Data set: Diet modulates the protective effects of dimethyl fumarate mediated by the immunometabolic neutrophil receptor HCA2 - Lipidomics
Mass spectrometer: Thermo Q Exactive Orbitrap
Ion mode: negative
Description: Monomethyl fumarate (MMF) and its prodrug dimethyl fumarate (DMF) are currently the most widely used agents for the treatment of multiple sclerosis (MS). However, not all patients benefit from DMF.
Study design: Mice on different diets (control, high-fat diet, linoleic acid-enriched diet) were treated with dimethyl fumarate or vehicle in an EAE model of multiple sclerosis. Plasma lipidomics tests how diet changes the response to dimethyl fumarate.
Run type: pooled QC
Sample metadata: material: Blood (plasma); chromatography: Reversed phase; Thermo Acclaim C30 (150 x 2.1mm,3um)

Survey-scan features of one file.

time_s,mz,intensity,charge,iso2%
679,2663.6950,9.9e4,1,106
679,1900.0869,8.6e4,-,-
679,1836.1489,6.7e4,-,-
682,902.5196,2.6e5,1,-
682,1649.1584,2.0e5,1,-
682,1811.1207,1.7e5,-,-
682,970.5053,1.7e5,-,-
682,1837.1281,1.3e5,1,-
682,1688.1028,1.2e5,-,-
682,1757.0953,1.2e5,-,-
682,1903.1547,1.2e5,-,-
682,1898.0908,1.1e5,-,-
682,1012.5569,1.0e5,-,-
682,1906.1254,8.7e4,-,-
682,1785.1335,8.2e4,-,-
685,956.5406,3.8e5,1,46
685,1024.5281,3.5e5,1,53
685,980.5857,2.3e5,1,-
685,931.5535,2.3e5,1,-
685,1048.5713,2.3e5,-,-
685,1044.5144,2.2e5,-,-
685,990.5744,2.1e5,-,-
685,2024.1074,1.8e5,1,90
685,1051.5442,1.7e5,-,-
685,1028.5376,1.6e5,-,-
685,1116.5613,1.5e5,1,-
685,2092.0950,1.5e5,1,62
685,1096.5267,1.5e5,1,-
685,843.5959,1.3e5,-,-
685,902.5556,1.2e5,-,-
685,1880.1115,1.2e5,1,-
685,999.5408,1.1e5,-,-
685,1813.1211,9.0e4,1,-
685,873.5671,8.9e4,-,-
685,1973.1012,8.7e4,-,-
685,1067.5301,8.3e4,-,-
685,1946.0883,7.9e4,1,-
685,2809.6767,7.9e4,-,-
685,1913.1335,6.9e4,-,-
685,1333.5539,5.8e4,-,-
687,1092.5151,2.4e5,1,-
687,854.6485,1.8e5,-,-
687,1184.5495,1.2e5,-,-
687,1119.5350,1.0e5,-,-
687,1164.5171,1.0e5,-,-
687,1662.1300,9.6e4,1,65
687,2161.0856,8.1e4,-,-
687,1596.1510,7.7e4,-,-
687,1265.5674,7.0e4,1,-
687,2014.0786,5.9e4,1,-
687,1799.1091,5.7e4,-,-
687,793.6241,4.9e4,-,-
690,428.0700,1.9e5,-,-
690,1112.5018,1.8e5,1,51
690,498.7855,1.4e5,-,-
690,1180.4871,1.4e5,1,42
690,512.8007,1.4e5,-,-
690,1248.4756,9.8e4,-,-
690,1730.1218,6.2e4,1,-
690,686.4276,4.8e4,-,-
690,1043.5180,4.1e4,-,-
690,676.3973,4.0e4,-,-
691,1498.9033,3.8e5,1,51
691,876.5398,3.8e5,1,-
691,1306.5063,2.8e5,1,21
691,892.6100,2.6e5,1,-
691,944.5283,2.0e5,1,-
691,1160.5038,1.9e5,1,-
691,1012.5167,1.4e5,1,-
691,1228.4893,1.2e5,1,-
691,1058.5612,1.2e5,1,-
691,1126.5471,8.9e4,-,-
691,1618.9465,8.2e4,1,-
691,1320.5258,7.4e4,1,-
691,1080.5017,7.1e4,1,-
691,1364.4672,5.4e4,-,-
691,815.6348,5.1e4,-,-
691,941.5561,4.8e4,-,-
691,1041.5189,4.0e4,-,-
693,1374.4945,1.6e5,-,-
693,991.5773,1.1e5,-,-
693,1252.5365,1.0e5,1,-
693,1442.4845,9.9e4,1,-
693,1296.4783,9.3e4,1,-
693,1510.4729,5.8e4,-,-
693,1194.5346,5.2e4,-,-
693,1388.5157,4.9e4,-,-
693,1323.4935,4.4e4,-,-
693,1262.4990,3.9e4,-,-
693,1186.5024,3.4e4,-,-
696,789.6167,8.9e4,1,-
696,1255.5093,6.4e4,-,-
696,339.2009,5.2e4,-,-
696,1456.5041,3.4e4,-,-
696,452.9246,3.3e4,-,-
698,762.5682,1.7e5,1,-
698,792.5811,1.4e5,1,-
698,879.6636,1.2e5,-,-
698,1082.4792,1.1e5,-,-
698,908.5989,8.8e4,1,-
